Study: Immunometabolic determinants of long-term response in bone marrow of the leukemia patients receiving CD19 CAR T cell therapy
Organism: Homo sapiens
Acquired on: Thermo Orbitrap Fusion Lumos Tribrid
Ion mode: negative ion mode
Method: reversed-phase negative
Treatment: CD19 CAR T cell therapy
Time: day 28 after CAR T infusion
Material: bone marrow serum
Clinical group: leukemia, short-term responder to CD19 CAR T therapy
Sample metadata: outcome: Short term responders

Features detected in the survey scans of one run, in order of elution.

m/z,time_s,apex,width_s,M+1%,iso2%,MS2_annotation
179.0575,352,2.4e6,2,7,-,
574.0921,352,2.4e6,7,25,9,
260.0234,352,2.0e6,3,10,5,
181.0507,353,3.1e6,3,10,-,
186.0772,354,2.1e6,3,8,-,C8H12NO4-
368.0493,359,1.6e6,4,14,10,
753.3946,360,3.2e6,4,43,10,
470.0877,367,3.9e6,2,22,3,C18H20N3O10S-
1038.0387,369,2.3e6,2,115,-,
547.0748,372,1.9e6,4,21,13,
687.3478,372,2.9e6,2,35,8,
998.4403,374,1.9e6,3,105,-,
601.7774,379,3.6e6,2,57,-,
673.8039,379,3.0e6,3,66,-,
630.2882,380,3.7e6,2,65,-,
172.9914,380,3.3e6,4,6,5,
766.8356,381,5.7e6,2,79,-,
178.0510,382,5.7e6,3,9,-,C9H8NO3-
129.0557,383,9.3e6,4,7,1,C6H9O3-
1112.4950,383,5.3e6,2,119,-,
731.3178,384,2.6e7,2,74,-,
742.3080,384,3.0e6,2,75,-,
887.4634,385,5.5e6,2,47,15,
263.1037,386,4.0e6,2,15,-,Phenylacetylglutamine; C13H16N2O4 [M-H]-
426.0551,386,7.0e6,3,16,7,
806.8190,390,1.7e7,2,78,-,
817.8097,390,1.9e6,2,79,-,
1258.6216,391,2.1e6,2,131,-,
441.2358,392,3.4e6,2,23,3,C20H33N4O7-
428.0771,393,2.3e7,3,19,3,
496.0646,393,2.2e6,2,21,-,
129.0557,396,2.7e7,3,7,1,C6H9O3-
197.0432,396,1.6e6,4,8,-,C7H10NaO5-
558.0999,397,1.6e6,3,25,-,
310.0505,397,2.5e7,2,13,4,C12H12N3O5S-
559.2520,399,2.9e6,2,29,-,
212.0022,399,2.4e6,4,9,4,C8H6NO4S-
470.0875,408,7.9e6,2,20,3,C18H20N3O10S-
173.0820,411,2.0e6,3,8,-,C8H13O4-
759.3685,412,1.8e7,3,43,11,C35H51N8O11-
426.0552,412,2.7e6,8,18,8,
781.3504,412,1.9e6,2,43,-,
317.1144,421,5.1e6,2,17,-,
273.1244,421,1.6e6,2,16,-,C15H17N2O3-
255.0874,422,5.6e6,2,13,-,C12H15O6-
661.2542,422,2.1e6,2,63,-,
813.4028,423,2.7e6,2,87,-,
369.1554,423,4.5e6,2,19,-,C18H25O8-
204.0665,425,2.8e6,3,13,-,
171.0663,425,1.5e6,5,8,-,C8H11O4-
696.7724,426,3.5e7,2,73,-,
707.7627,426,4.4e6,2,71,-,
351.1109,426,1.6e6,3,35,-,
197.0819,427,1.9e6,2,-,-,
381.0762,427,1.6e6,4,18,-,
317.1144,428,3.5e6,4,16,2,
1287.6048,429,3.8e6,2,127,-,
485.1667,429,1.9e6,2,25,-,C22H29O12-
273.1244,431,2.5e6,2,16,-,C15H17N2O3-
255.1139,431,2.4e6,2,17,-,
235.9261,432,3.2e6,184,-,-,
174.9561,432,2.1e6,205,-,-,
617.7379,433,4.4e6,2,61,-,
252.0448,435,9.8e6,2,10,5,C10H10N3O3S-
682.6961,437,4.0e6,28,66,-,
187.0976,438,5.5e6,3,9,2,C9H15O4-
273.1244,439,2.1e6,3,16,-,C15H17N2O3-
1209.5547,439,2.0e6,2,117,-,
187.0071,442,3.4e6,3,8,4,C7H7O4S-
450.0556,442,1.6e6,3,22,-,
382.0678,442,1.8e7,3,17,4,C16H14F2N3O4S-
229.9967,442,1.0e7,3,8,4,
294.0553,443,1.2e8,3,14,4,C12H12N3O4S-
198.0230,443,5.3e6,3,10,5,
589.1185,443,2.4e6,2,27,-,C24H25N6O8S2-
369.1554,443,5.8e6,3,20,3,C18H25O8-
362.0429,443,2.2e6,3,16,-,C13H13N3NaO6S-
541.2655,444,5.0e6,3,32,7,
331.1301,445,2.0e6,3,19,-,C17H19N2O5-
352.0573,447,3.8e6,2,15,-,4'-O-Demethyl pantoprazole sulfide; C15H13F2N3O3S [M-H]-
369.1553,448,1.8e6,2,17,-,C18H25O8-
426.0551,450,2.8e6,4,16,8,
539.2498,450,4.6e6,3,30,-,C27H39O11-
331.1301,456,2.8e6,3,18,-,C17H19N2O5-
261.0151,460,1.6e6,2,-,-,
541.2656,461,2.8e6,2,31,-,
201.1132,462,2.1e6,3,12,-,C10H17O4-
464.3018,464,4.0e6,3,27,-,
624.3395,467,8.0e6,3,35,8,C32H50NO11-
407.2078,467,2.9e6,2,26,-,Hydrocortisone; C21H30O5 [M+HCOO]-
215.0019,468,1.7e6,4,9,-,C8H7O5S-
527.2135,470,3.4e6,2,28,-,C25H35O12-
432.0145,470,2.0e6,3,17,-,
583.2564,470,9.9e6,3,38,8,
398.0628,471,6.4e6,3,18,4,C16H14F2N3O5S-
624.3395,472,7.5e6,2,37,8,C32H50NO11-
478.0020,474,2.5e6,3,19,13,
253.1346,474,1.8e6,3,16,-,
448.0093,476,5.8e6,3,17,8,
583.3127,480,3.3e6,4,34,-,C30H47O11-
253.1082,480,2.5e6,3,15,-,C13H17O5-
253.1346,480,1.6e6,3,-,-,
387.1846,481,3.0e6,3,20,5,C19H31O6S-
606.3291,486,2.2e6,3,37,-,C32H48NO10-
613.3598,491,5.0e6,2,35,9,C32H53O11-
242.1762,492,7.4e6,2,13,-,C13H24NO3-
544.2588,493,2.3e6,4,28,6,
383.1533,493,1.7e6,4,25,-,
353.1609,494,1.5e8,2,20,3,C18H25O7-
707.3294,494,8.5e6,2,-,-,C36H51O14-
421.1484,494,7.0e6,3,20,-,C19H26NaO9-
177.1285,494,3.7e6,2,-,-,
453.0862,494,2.2e6,2,26,27,
624.3399,494,2.1e6,3,37,-,C32H50NO11-
498.0833,494,1.6e6,3,22,-,
313.1196,495,5.6e6,3,18,-,C17H17N2O4-
567.3175,495,3.0e6,4,32,-,
279.0071,496,1.8e6,5,6,-,
511.2912,497,6.4e6,3,31,-,C27H43O9-
464.3018,498,1.1e7,3,30,-,C26H42NO6-
448.3071,499,1.0e8,2,29,5,
516.2944,499,5.2e6,2,29,-,C27H43NNaO7-
548.2323,499,2.1e6,2,37,-,
523.3155,500,3.5e6,5,27,4,C24H48N2O8P-
246.9811,501,4.0e6,5,6,-,
239.0925,502,2.9e7,3,14,-,C12H15O5-
195.1026,502,4.4e6,3,-,-,
261.0743,502,1.7e6,3,-,-,C12H14NaO5-
583.3125,502,1.6e6,2,41,-,
528.2636,502,4.4e6,5,30,3,C26H42NO8S-
229.1445,502,1.9e6,3,-,-,
224.0619,502,1.8e6,36,-,-,
627.3756,503,4.3e6,4,39,9,C33H55O11-
660.1685,503,3.3e6,2,42,-,
539.2499,504,1.6e6,3,30,-,C27H39O11-
313.1195,505,7.2e6,2,18,-,C17H17N2O4-
264.9914,505,3.1e6,5,6,-,
526.2480,505,4.0e6,5,33,-,C26H40NO8S-
464.0041,506,2.6e6,4,19,-,
296.9980,508,2.7e6,4,7,-,
273.0801,508,9.0e6,4,13,4,C12H17O5S-
566.3464,509,4.5e6,65,-,-,LPC 18:1; C26H52NO7P [M+HCOO]-
581.2406,510,6.1e6,3,37,8,
497.2758,510,2.2e6,2,29,-,C26H41O9-
509.2756,511,2.2e6,3,29,-,C27H41O9-
540.3309,512,5.3e6,62,-,-,
207.1026,515,2.5e6,3,-,-,
528.2637,516,5.5e7,6,31,5,C26H42NO8S-
550.2457,516,5.7e6,6,28,6,C26H41NNaO8S-
240.9906,519,3.0e6,3,-,-,
556.3255,519,6.5e6,4,30,6,
291.0074,519,1.8e6,43,-,-,
496.3047,519,1.6e6,4,23,-,
631.2416,520,8.1e6,3,38,8,
505.2081,520,3.0e6,3,-,-,C26H33O10-
385.2384,521,2.1e6,2,-,-,C24H33O4-
243.1601,521,1.9e6,3,-,-,C13H23O4-
256.9854,522,4.4e6,3,-,-,
480.3097,522,1.6e6,56,26,-,
258.9812,523,1.6e6,5,-,-,
607.3496,524,2.1e6,3,-,-,C33H51O10-
407.2806,525,7.6e6,2,27,-,
253.1445,525,1.9e6,3,-,-,
209.1546,525,1.7e6,2,-,-,
453.2862,525,1.6e6,2,-,-,
557.1219,527,1.4e7,2,32,31,C28H26ClO10-
579.1041,527,1.6e6,2,-,-,C28H25ClNaO10-
320.9981,527,1.6e6,10,-,-,
391.2854,529,2.3e7,3,28,4,
437.2912,529,1.8e7,2,28,-,
459.2733,529,2.7e6,3,28,-,C25H40NaO6-
448.3072,530,5.1e7,2,28,4,
607.3495,530,6.7e6,2,39,8,
516.2943,530,2.9e6,2,28,-,C27H43NNaO7-
413.2007,530,2.3e6,5,24,-,
323.0137,530,1.9e6,47,-,-,
314.9888,531,2.2e6,3,-,-,
478.1985,531,1.6e6,2,-,-,C26H28N3O6-
274.9760,532,2.5e6,3,-,-,
308.9980,535,1.6e6,58,-,-,
498.2898,536,2.2e6,4,31,-,
369.1740,537,1.7e6,5,19,-,
207.1390,538,4.9e6,5,12,-,
293.1760,538,4.5e6,3,19,-,
257.1758,538,1.9e6,3,-,-,
355.0198,539,1.8e6,51,-,-,
247.0000,539,1.6e6,29,-,-,
311.2230,541,2.4e6,3,-,-,
267.1237,541,6.7e6,2,17,-,
374.2448,541,4.5e6,2,24,-,
420.2508,541,1.7e6,2,-,-,
264.9906,542,1.6e6,19,-,-,
507.2236,542,1.1e7,3,30,5,C26H35O10-
591.3421,542,3.6e6,3,33,-,
444.2760,544,3.6e6,2,31,-,
376.2258,545,3.0e6,3,22,-,C18H35NO5P-
341.0040,547,2.0e6,67,-,-,
449.3277,548,2.3e6,3,30,-,
293.1760,555,2.5e6,2,-,-,C17H25O4-
313.2387,555,2.3e6,4,-,-,C18H33O4-
194.0822,556,5.5e6,2,-,-,
313.2387,560,2.1e6,3,-,-,
391.2855,564,9.9e6,3,28,-,
437.2914,564,7.6e6,2,28,-,
459.2734,564,2.3e6,3,-,-,
311.1689,565,3.0e6,44,21,-,C17H27O3S-
469.2269,568,2.3e6,7,28,-,
447.2757,570,2.5e6,2,-,-,
378.2414,571,5.7e6,4,23,-,
309.2074,571,2.5e6,3,18,-,
498.2630,571,4.2e6,3,-,-,LPE 20:5; C25H42NO7P [M-H]-
285.2071,571,2.0e6,3,-,-,
315.2543,577,2.7e6,2,-,-,
471.2424,577,2.1e6,7,28,-,
450.2611,581,2.4e6,5,21,-,LPE 16:1; C21H42NO7P [M-H]-
586.3155,583,1.4e7,3,32,7,LPC 20:5; C28H48NO7P [M+HCOO]-
526.2940,583,3.1e6,3,32,-,
449.2549,584,5.8e6,3,-,-,
500.2785,586,4.5e6,2,-,-,
239.0674,586,4.5e6,2,-,-,C10H11N2O5-
311.2230,586,5.1e6,3,18,-,
429.3013,587,5.9e6,3,27,-,C27H41O4-
476.2785,587,4.0e6,3,-,-,LPE 18:2; C23H44NO7P [M-H]-
475.3068,587,1.8e6,3,-,-,
524.2784,588,3.3e7,3,30,5,LPE 22:6; C27H44NO7P [M-H]-
512.2994,588,1.2e7,4,25,5,LPC 14:0; C22H46NO7P [M+HCOO]-
452.2787,588,4.0e6,3,22,-,
562.3152,589,3.1e6,6,25,-,LPC 18:3; C26H48NO7P [M+HCOO]-
500.2784,591,4.4e7,3,28,4,
568.2658,591,1.7e6,3,26,-,
556.3257,592,2.5e6,3,24,-,
233.1547,592,2.5e6,2,-,-,
544.2660,593,2.0e6,3,-,-,
476.2784,594,5.0e7,3,25,4,LPE 18:2; C23H44NO7P [M-H]-
804.5754,595,6.7e6,84,45,-,
453.3226,595,4.9e6,2,28,-,C26H45O6-
852.5751,595,4.4e6,76,51,-,
747.5661,595,2.4e6,76,-,-,
745.5516,595,2.2e6,67,-,-,SM 34:2;O2; C39H77N2O6P [M+HCOO]-
826.5608,596,1.6e7,77,51,24,C45H81NO10P-
830.5917,596,5.8e6,84,48,-,PC 36:2; C44H84NO8P [M+HCOO]-
526.2941,598,3.0e6,2,34,-,LPE 22:5; C27H46NO7P [M-H]-
538.3152,600,2.1e7,6,28,-,
478.2941,601,6.0e6,6,27,-,C23H45NO7P-
612.3312,603,1.5e7,4,34,8,LPC 22:6; C30H50NO7P [M+HCOO]-
850.5606,603,4.5e6,72,-,-,PC 38:6; C46H80NO8P [M+HCOO]-
552.3098,603,3.1e6,4,33,-,C29H47NO7P-
452.2787,603,1.6e6,3,-,-,LPE 16:0; C21H44NO7P [M-H]-
367.1584,605,6.5e6,12,-,-,
502.2941,606,6.0e6,3,27,-,LPE 20:3; C25H46NO7P [M-H]-
851.5641,606,2.2e6,69,-,-,
526.2942,608,5.7e6,3,28,-,LPE 22:5; C27H46NO7P [M-H]-
588.3312,609,5.4e7,4,33,7,LPC 20:4; C28H50NO7P [M+HCOO]-
528.3097,609,1.3e7,4,31,7,C27H47NO7P-
656.3191,609,1.6e6,4,30,-,C30H52NNaO11P-
800.5452,609,1.6e6,63,-,-,PC 34:3; C42H78NO8P [M+HCOO]-
452.2787,612,2.4e7,4,23,3,LPE 16:0; C21H44NO7P [M-H]-
250.1448,614,8.7e6,3,14,-,
489.3589,616,2.9e6,2,34,-,
564.3309,618,1.0e8,6,29,6,
504.3099,618,2.6e7,6,27,5,C25H47NO7P-
1083.6640,618,3.0e6,4,61,19,
554.3024,618,2.0e6,6,30,30,
632.3191,618,2.1e6,7,36,-,C28H52NNaO11P-
526.3154,618,1.6e6,6,30,-,
365.2697,621,5.6e6,2,23,-,C22H37O4-
478.2942,621,1.6e7,3,25,4,LPE 18:1; C23H46NO7P [M-H]-
614.3471,621,1.6e6,5,39,-,LPC 22:5; C30H52NO7P [M+HCOO]-
481.3538,625,1.9e6,4,35,-,
568.3622,626,1.1e7,16,29,6,
802.5608,626,9.0e6,87,48,-,
311.1689,626,2.9e6,30,19,-,C17H27O3S-
508.3411,626,2.9e6,15,30,-,C25H51NO7P-
436.2838,626,2.2e6,3,22,-,C21H43NO6P-
824.5455,626,1.6e6,66,-,-,PC 36:5; C44H78NO8P [M+HCOO]-
365.2696,628,2.0e6,4,28,-,
507.3206,631,2.5e6,16,-,-,
365.0950,633,7.9e7,3,25,30,
298.9431,633,6.0e6,15,5,5,
433.0829,633,1.9e6,3,-,-,
514.0245,633,1.7e6,3,-,-,
483.3694,636,1.7e6,6,28,-,
391.2855,637,2.1e6,4,23,-,
517.3900,637,3.3e6,2,37,-,
457.3540,638,1.7e6,2,-,-,
441.3590,640,1.9e6,3,-,-,
465.3588,642,4.0e6,3,33,-,
391.2854,645,3.1e6,3,27,-,
590.3470,645,6.9e6,11,31,8,LPC 20:3; C28H52NO7P [M+HCOO]-
509.3848,645,1.7e6,6,38,-,
485.3849,645,1.6e6,2,-,-,C28H53O6-
431.3170,646,1.7e6,3,-,-,
530.3255,646,1.6e6,10,29,-,
535.4006,647,1.8e6,4,34,-,
391.2855,649,3.3e6,2,-,-,
489.3587,651,2.4e6,4,33,-,
443.3171,651,1.9e6,4,26,-,
511.4006,656,1.7e6,3,-,-,
540.3311,658,4.1e6,18,-,-,
439.3433,659,2.0e6,6,30,-,C26H47O5-
379.1582,662,7.1e6,3,27,-,
411.3485,662,2.0e6,3,-,-,
245.1030,662,1.7e6,9,-,-,C11H17O6-
453.3590,662,1.6e6,6,-,-,
173.0455,665,4.4e6,10,-,-,C7H9O5-
421.3329,665,2.8e6,6,27,-,
429.1954,665,4.0e6,3,-,-,
279.2328,665,3.3e6,2,-,-,
489.3586,666,2.2e6,3,29,-,
143.0714,666,1.7e6,9,-,-,
517.3900,668,2.7e6,6,35,-,
511.4004,668,2.3e6,4,33,-,C30H55O6-
445.3328,668,1.6e7,5,31,-,C28H45O4-
463.3434,668,3.2e6,6,27,-,
467.3146,668,1.6e6,5,-,-,
367.2642,669,3.3e6,2,31,-,
465.3588,671,2.1e6,23,-,-,
537.4162,673,3.1e7,3,34,-,
559.3981,673,2.5e6,3,34,-,
467.3744,675,1.8e7,3,27,-,C28H51O5-
539.4315,675,1.2e7,3,33,9,
391.0012,676,2.2e6,113,-,-,
178.9937,676,2.1e6,31,-,-,C4HF6O-
182.9884,676,2.0e6,31,-,-,C3HF6O2-
573.4527,676,3.7e6,3,40,-,
358.9948,679,1.8e6,146,-,-,
467.3744,681,9.5e6,3,30,-,C28H51O5-
539.4318,682,2.0e7,2,38,6,C32H59O6-
447.3484,682,5.8e6,10,29,-,
517.3899,682,2.1e6,3,34,-,
497.0244,682,1.6e6,128,-,-,
144.9234,682,1.3e7,13,-,-,
132.9234,682,1.1e7,13,-,-,
355.1582,682,5.5e6,3,-,-,
173.0455,682,4.0e6,9,-,-,C7H9O5-
591.4635,682,3.3e6,8,38,-,C36H63O6-
244.9082,682,3.2e6,16,-,-,
246.9052,682,3.0e6,14,-,-,
405.0171,682,2.4e6,62,-,-,
116.9210,683,1.8e6,14,-,-,
351.0077,683,1.6e6,83,-,-,
411.3484,684,1.8e6,5,28,-,
511.4005,684,3.5e6,5,32,-,C30H55O6-
449.3640,686,2.6e6,12,33,-,
134.8946,686,2.5e6,8,-,-,
519.4054,686,2.5e6,5,34,-,
116.9285,686,3.8e7,8,-,-,
100.9336,686,1.8e7,13,-,-,
115.9207,686,1.5e7,13,-,-,
381.1737,686,1.2e7,3,28,-,
117.9286,686,4.4e6,9,-,-,
265.1478,686,3.5e6,6,-,-,C12H26O4S [M-H]-
473.3638,686,2.7e6,7,39,-,
245.1030,686,2.0e6,8,-,-,
101.9337,686,2.0e6,13,-,-,
114.9341,686,1.8e6,9,-,-,
281.2484,686,1.7e6,3,-,-,
145.9236,686,1.5e6,13,-,-,
539.4319,687,9.8e6,5,37,7,C32H59O6-
493.3900,687,4.1e6,5,33,-,
433.0118,687,2.1e6,58,-,-,
465.0181,687,1.9e6,126,-,-,
373.0103,687,1.9e6,209,-,-,
401.0051,687,1.8e6,147,-,-,
469.0298,687,1.6e6,105,-,-,
437.0235,688,2.1e6,84,-,-,
480.3098,688,2.0e6,19,-,-,
583.2566,695,1.6e7,3,38,8,
605.2390,695,2.0e6,3,32,-,
539.4320,697,5.4e6,4,31,-,C32H59O6-
591.4636,697,2.4e6,8,40,-,C36H63O6-
575.4681,697,1.6e6,5,36,-,
457.2267,698,4.0e6,4,34,-,
425.3641,698,1.0e7,4,30,-,
369.1740,699,1.5e7,8,21,4,
447.3475,699,3.5e6,4,24,-,
501.3951,699,2.3e6,4,36,-,
491.3745,702,2.4e6,3,35,-,
593.4792,702,5.9e6,12,40,-,C36H65O6-
495.4056,713,3.8e6,5,36,-,C30H55O5-
423.0080,716,2.4e6,116,13,-,
455.0144,716,2.2e6,102,-,-,
473.2828,716,2.1e6,8,28,-,
487.0205,716,2.0e6,127,-,-,
595.4948,724,7.5e6,13,-,-,C36H67O6-
596.4983,732,2.8e6,13,22,-,
356.9983,732,2.0e6,110,-,-,
389.0049,732,1.7e6,110,-,-,
421.0117,750,1.6e6,128,-,-,
557.4574,754,2.4e6,4,45,-,
537.0177,758,2.1e6,33,-,-,
374.9891,758,1.7e6,37,-,-,
481.0124,758,1.7e6,54,-,-,
425.2010,758,1.5e6,7,26,-,
547.0215,759,1.8e6,49,-,-,
505.0114,759,2.5e6,38,-,-,
440.9988,759,2.1e6,68,-,-,
468.9930,759,1.8e6,38,-,-,
473.0049,760,2.4e6,49,-,-,
500.9995,760,2.0e6,31,-,-,
